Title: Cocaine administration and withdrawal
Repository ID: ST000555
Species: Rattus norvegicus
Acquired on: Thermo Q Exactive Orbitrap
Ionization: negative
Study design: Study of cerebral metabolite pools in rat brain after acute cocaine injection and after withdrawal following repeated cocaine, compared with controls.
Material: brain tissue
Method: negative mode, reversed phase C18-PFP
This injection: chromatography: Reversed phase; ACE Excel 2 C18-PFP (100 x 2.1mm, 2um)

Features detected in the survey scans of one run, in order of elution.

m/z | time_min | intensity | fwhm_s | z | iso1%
293.1 | 1.54 | 9.8e3 | 2 | - | -
720.3 | 1.54 | 8.1e3 | 2 | - | -
810.7 | 1.54 | 7.6e3 | 1 | - | -
420.2 | 1.55 | 1.3e4 | 2 | - | -
307.1 | 1.55 | 6.2e3 | 2 | - | -
591.2 | 1.56 | 1.5e4 | 2 | 1 | 52
229.1 | 1.56 | 1.3e4 | 2 | 1 | 21
859.0 | 1.56 | 1.3e4 | 2 | 1 | 55
550.9 | 1.56 | 9.2e3 | 2 | - | -
434.2 | 1.56 | 8.4e3 | 12 | - | -
719.2 | 1.56 | 8.0e3 | 2 | - | -
761.1 | 1.57 | 2.3e4 | 1 | - | -
567.2 | 1.57 | 2.3e4 | 6 | 1 | 34
372.2 | 1.57 | 2.2e4 | 2 | 1 | 14
663.9 | 1.57 | 1.7e4 | 3 | - | -
393.1 | 1.57 | 1.1e4 | 2 | - | -
452.2 | 1.57 | 9.8e3 | 17 | - | -
369.1 | 1.57 | 2.9e4 | 2 | 1 | 19
378.2 | 1.57 | 1.1e4 | 2 | - | -
243.2 | 1.57 | 7.1e3 | 3 | - | -
259.2 | 1.58 | 2.9e4 | 2 | 1 | 16
126.1 | 1.58 | 9.5e3 | 2 | - | -
663.0 | 1.58 | 9.4e3 | 2 | - | -
694.9 | 1.59 | 3.0e4 | 2 | 1 | 37
768.8 | 1.59 | 1.8e4 | 2 | 1 | 44
978.8 | 1.59 | 1.6e4 | 2 | 1 | 38
330.1 | 1.59 | 1.6e4 | 2 | - | -
896.0 | 1.59 | 1.4e4 | 2 | 1 | 33
587.2 | 1.59 | 1.2e4 | 2 | 1 | 42
870.1 | 1.59 | 1.2e4 | 2 | 1 | 60
453.2 | 1.59 | 1.1e4 | 3 | - | -
825.0 | 1.59 | 8.5e3 | 2 | - | -
383.2 | 1.60 | 1.6e4 | 2 | - | -
134.1 | 1.60 | 8.5e3 | 2 | - | -
315.3 | 1.60 | 7.4e3 | 5 | - | -
217.1 | 1.60 | 7.1e3 | 2 | - | -
393.1 | 1.61 | 1.2e4 | 3 | - | -
435.1 | 1.61 | 9.1e3 | 4 | - | -
256.2 | 1.61 | 7.4e3 | 3 | - | -
341.1 | 1.61 | 6.0e3 | 2 | - | -
251.1 | 1.62 | 2.7e4 | 2 | 1 | 18
419.3 | 1.62 | 1.1e4 | 2 | - | -
325.1 | 1.62 | 9.0e3 | 2 | 1 | 22
245.1 | 1.62 | 8.9e3 | 3 | 1 | 24
162.0 | 1.62 | 7.3e3 | 2 | - | -
158.1 | 1.62 | 7.3e3 | 4 | - | -
436.2 | 1.63 | 1.3e4 | 2 | - | -
618.3 | 1.63 | 1.1e4 | 3 | - | -
137.0 | 1.63 | 1.0e4 | 4 | - | -
542.3 | 1.63 | 8.7e3 | 2 | - | -
590.2 | 1.63 | 7.7e3 | 3 | - | -
454.2 | 1.63 | 7.7e3 | 3 | - | -
445.2 | 1.63 | 7.3e3 | 2 | - | -
291.2 | 1.63 | 6.0e3 | 2 | - | -
677.3 | 1.64 | 8.0e3 | 2 | - | -
157.1 | 1.64 | 3.4e4 | 2 | - | -
484.9 | 1.64 | 2.7e4 | 2 | 1 | 22
164.0 | 1.64 | 2.0e4 | 2 | - | -
619.1 | 1.64 | 2.0e4 | 2 | 1 | 29
316.1 | 1.64 | 1.6e4 | 2 | 1 | 30
421.1 | 1.64 | 1.5e4 | 2 | 1 | 27
442.0 | 1.64 | 6.8e3 | 4 | - | -
555.1 | 1.64 | 6.0e3 | 2 | 1 | 56
192.0 | 1.65 | 4.2e4 | 2 | 1 | 16
437.3 | 1.65 | 1.6e4 | 2 | 1 | 40
650.1 | 1.65 | 1.1e4 | 2 | 1 | 42
300.2 | 1.65 | 6.6e3 | 2 | - | -
269.1 | 1.66 | 1.2e4 | 3 | - | -
764.1 | 1.66 | 9.2e3 | 2 | - | -
776.9 | 1.66 | 7.5e3 | 3 | - | -
466.2 | 1.66 | 6.2e3 | 6 | - | -
250.1 | 1.67 | 3.2e4 | 2 | - | -
174.1 | 1.67 | 9.0e3 | 3 | - | -
266.1 | 1.67 | 8.5e3 | 3 | - | -
520.1 | 1.67 | 8.4e3 | 2 | - | -
461.1 | 1.67 | 6.6e3 | 2 | - | -
161.0 | 1.67 | 6.3e3 | 6 | - | -
176.0 | 1.67 | 4.3e4 | 4 | 1 | 16
160.0 | 1.67 | 2.9e4 | 2 | - | -
259.1 | 1.67 | 2.5e4 | 2 | - | -
475.2 | 1.67 | 1.4e4 | 2 | - | -
227.1 | 1.67 | 1.3e4 | 2 | - | -
175.1 | 1.67 | 1.2e4 | 3 | - | -
384.1 | 1.67 | 7.6e3 | 2 | - | -
400.1 | 1.68 | 3.3e4 | 2 | - | -
488.1 | 1.68 | 7.8e3 | 4 | 1 | 45
635.3 | 1.68 | 7.6e3 | 2 | 1 | 47
314.1 | 1.69 | 2.8e4 | 3 | 1 | 22
229.2 | 1.69 | 9.1e3 | 4 | - | -
244.2 | 1.69 | 8.4e3 | 3 | - | -
761.2 | 1.69 | 8.4e3 | 3 | 1 | 66
263.1 | 1.69 | 8.2e3 | 3 | - | -
454.2 | 1.69 | 7.9e3 | 4 | - | -
467.0 | 1.69 | 7.2e3 | 2 | - | -
738.2 | 1.69 | 6.1e3 | 2 | - | -
331.1 | 1.70 | 1.5e4 | 2 | 1 | 25
274.1 | 1.70 | 1.1e4 | 3 | - | -
477.0 | 1.70 | 9.8e3 | 4 | - | -
209.1 | 1.70 | 7.5e3 | 7 | - | -
194.2 | 1.71 | 2.1e4 | 2 | 1 | 15
